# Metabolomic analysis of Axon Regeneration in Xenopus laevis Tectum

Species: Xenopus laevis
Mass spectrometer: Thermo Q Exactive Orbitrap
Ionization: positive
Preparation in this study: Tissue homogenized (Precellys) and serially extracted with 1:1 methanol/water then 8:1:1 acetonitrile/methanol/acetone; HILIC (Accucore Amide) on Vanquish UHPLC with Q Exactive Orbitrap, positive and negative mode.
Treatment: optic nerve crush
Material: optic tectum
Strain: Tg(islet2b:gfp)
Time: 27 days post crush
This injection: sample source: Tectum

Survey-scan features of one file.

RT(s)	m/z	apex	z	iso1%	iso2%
70	302.283	1.1e5	-	-	-
70	659.582	1.1e5	-	-	-
70	220.079	1.1e5	-	-	-
70	680.478	1.1e5	-	-	-
70	607.380	1.1e5	-	-	-
70	461.286	1.1e5	-	-	-
70	575.411	1.1e5	-	-	-
70	342.101	1.1e5	-	-	-
70	835.500	1.1e5	-	-	-
70	708.487	1.0e5	-	-	-
70	489.338	1.0e5	-	-	-
70	108.081	1.0e5	-	-	-
70	285.327	1.0e5	-	-	-
70	405.260	1.0e5	-	-	-
70	366.320	1.0e5	-	-	-
70	747.447	1.0e5	-	-	-
70	962.623	1.0e5	-	-	-
70	431.276	1.0e5	-	-	-
70	374.341	1.0e5	-	-	-
70	285.289	1.0e5	-	-	-
70	516.294	1.0e5	-	-	-
70	338.260	1.0e5	-	-	-
70	517.370	1.0e5	-	-	-
70	172.169	1.0e5	-	-	-
70	564.357	1.0e5	-	-	-
70	526.393	1.0e5	-	-	-
70	499.221	9.9e4	-	-	-
70	337.145	9.9e4	1	6	-
70	371.276	9.8e4	-	-	-
70	635.411	9.8e4	-	-	-
70	528.409	9.8e4	-	-	-
70	356.315	9.6e4	-	-	-
70	160.133	9.5e4	-	-	-
70	939.527	9.5e4	-	-	-
70	91.054	9.5e4	-	-	-
70	231.127	9.5e4	-	-	-
70	669.417	9.5e4	-	-	-
70	906.634	9.4e4	-	-	-
70	593.365	9.4e4	-	-	-
70	659.352	9.3e4	-	-	-
70	586.451	9.3e4	-	-	-
70	461.347	9.2e4	-	-	-
70	839.531	9.1e4	-	-	-
70	943.557	9.1e4	-	-	-
70	352.305	9.1e4	-	-	-
70	146.980	9.1e4	-	-	-
70	714.535	9.1e4	-	-	-
70	301.074	9.1e4	-	-	-
70	505.312	9.0e4	-	-	-
70	763.378	8.9e4	-	-	-
70	549.338	8.9e4	-	-	-
70	547.380	8.8e4	-	-	-
70	703.422	8.8e4	-	-	-
70	164.040	8.8e4	-	-	-
70	763.422	8.7e4	-	-	-
70	545.244	8.7e4	-	-	-
70	773.443	8.6e4	-	-	-
70	357.260	8.4e4	-	-	-
70	425.286	8.4e4	-	-	-
70	439.221	8.4e4	-	-	-
70	531.349	8.4e4	-	-	-
70	779.489	8.3e4	-	-	-
70	598.451	8.3e4	-	-	-
70	114.128	8.3e4	-	-	-
70	742.448	8.3e4	-	-	-
70	172.979	8.2e4	-	-	-
70	600.466	8.2e4	-	-	-
70	867.523	8.1e4	-	-	-
70	299.305	8.1e4	-	-	-
70	308.242	8.0e4	-	-	-
70	370.367	7.9e4	-	-	-
70	802.586	7.9e4	-	-	-
70	585.287	7.8e4	-	-	-
70	691.458	7.8e4	-	-	-
70	779.510	7.8e4	-	-	-
70	129.139	7.7e4	-	-	-
70	858.576	7.7e4	-	-	-
70	254.283	7.6e4	-	-	-
70	966.654	7.6e4	-	-	-
70	883.536	7.5e4	-	-	-
70	525.287	7.5e4	-	-	-
70	983.553	7.4e4	-	-	-
70	608.383	7.4e4	-	-	-
70	313.198	7.4e4	-	-	-
70	449.347	7.4e4	-	-	-
70	104.105	7.4e4	-	-	-
70	122.096	7.3e4	-	-	-
70	421.232	7.3e4	-	-	-
70	387.086	7.3e4	-	-	-
70	127.123	7.3e4	-	-	-
70	148.993	7.3e4	-	-	-
70	445.291	7.2e4	-	-	-
70	434.311	7.2e4	-	-	-
70	619.381	7.2e4	-	-	-
70	193.181	7.1e4	-	-	-
70	405.052	7.1e4	-	-	-
70	758.560	7.1e4	-	-	-
70	415.281	7.1e4	-	-	-
70	271.274	7.1e4	-	-	-
70	136.112	7.0e4	-	-	-
70	658.508	6.9e4	-	-	-
70	130.159	6.9e4	-	-	-
70	120.081	6.9e4	-	-	-
70	258.278	6.8e4	-	-	-
70	629.313	6.7e4	-	-	-
70	376.258	6.6e4	-	-	-
70	518.309	6.6e4	-	-	-
70	735.484	6.5e4	-	-	-
70	902.602	6.5e4	-	-	-
70	487.323	6.5e4	-	-	-
70	270.315	6.4e4	-	-	-
70	923.552	6.4e4	-	-	-
70	434.266	6.4e4	-	-	-
70	240.966	6.4e4	-	-	-
70	630.477	6.4e4	-	-	-
70	71.082	6.3e4	-	-	-
70	158.154	6.3e4	-	-	-
70	140.068	6.2e4	-	-	-
70	312.362	6.2e4	-	-	-
70	572.435	6.2e4	-	-	-
70	228.232	6.1e4	-	-	-
70	97.076	6.1e4	-	-	-
70	652.409	6.1e4	-	-	-
70	150.127	6.0e4	-	-	-
70	482.367	6.0e4	-	-	-
70	196.205	5.9e4	-	-	-
70	215.125	5.9e4	-	-	-
70	647.432	5.9e4	-	-	-
70	786.474	5.9e4	-	-	-
70	752.514	5.8e4	-	-	-
70	326.253	5.7e4	-	-	-
70	289.140	5.7e4	-	-	-
70	347.167	5.7e4	-	-	-
70	561.396	5.6e4	-	-	-
70	644.492	5.6e4	-	-	-
70	417.260	5.5e4	-	-	-
70	182.190	5.5e4	-	-	-
70	770.525	5.4e4	-	-	-
70	814.550	5.4e4	-	-	-
70	355.281	5.4e4	-	-	-
70	879.526	5.4e4	-	-	-
70	186.185	5.4e4	-	-	-
74	83.061	5.8e5	-	-	-
74	79.990	4.9e5	-	-	-
81	83.061	5.8e5	-	-	-
81	79.990	5.6e5	1	2	-
81	95.061	1.1e5	-	-	-
81	121.016	8.1e4	-	-	-
88	312.289	6.4e5	-	-	-
88	723.428	6.4e5	1	42	-
88	398.241	6.4e5	-	-	-
88	767.454	6.4e5	1	41	-
88	521.256	6.3e5	1	26	-
88	331.208	6.3e5	-	-	-
88	123.055	6.3e5	-	-	-
88	421.316	6.3e5	1	28	-
88	270.279	6.2e5	-	-	-
88	242.284	6.0e5	-	-	-
88	251.185	6.0e5	-	-	-
88	460.268	5.9e5	1	29	-
88	493.313	5.9e5	1	19	-
88	119.118	5.8e5	-	-	-
88	679.402	5.7e5	1	39	-
88	635.376	5.7e5	1	26	-
88	340.320	5.7e5	1	23	-
88	522.318	5.7e5	1	32	30
88	477.230	5.7e5	1	20	-
88	641.365	5.6e5	1	33	-
88	328.232	5.6e5	-	-	-
88	654.396	5.5e5	1	42	27
88	560.326	5.5e5	1	24	-
88	614.446	5.4e5	1	34	-
88	509.287	5.2e5	1	29	-
88	811.480	5.2e5	1	35	-
88	698.423	5.0e5	1	37	15
88	313.198	4.9e5	-	-	-
88	481.261	4.9e5	1	25	-
88	449.286	4.9e5	1	30	-
88	543.248	4.8e5	-	-	-
88	453.166	4.7e5	-	-	-
88	664.462	4.7e5	1	38	-
88	146.980	4.7e5	-	-	-
88	348.325	4.7e5	-	-	-
88	337.146	4.6e5	-	-	-
88	675.326	4.6e5	1	36	35
88	527.274	4.6e5	1	28	37
88	834.577	4.5e5	1	58	-
88	215.125	4.4e5	-	-	-
88	179.064	4.4e5	-	-	-
88	537.339	4.2e5	-	-	-
88	444.331	4.2e5	1	33	-
88	324.151	4.2e5	-	-	-
88	537.230	4.2e5	1	14	-
88	368.352	4.2e5	-	-	-
88	121.974	4.2e5	-	-	-
88	366.291	4.1e5	-	-	-
88	313.321	4.1e5	-	-	-
88	685.391	4.0e5	1	45	-
88	371.092	4.0e5	-	-	-
88	878.603	3.9e5	1	45	-
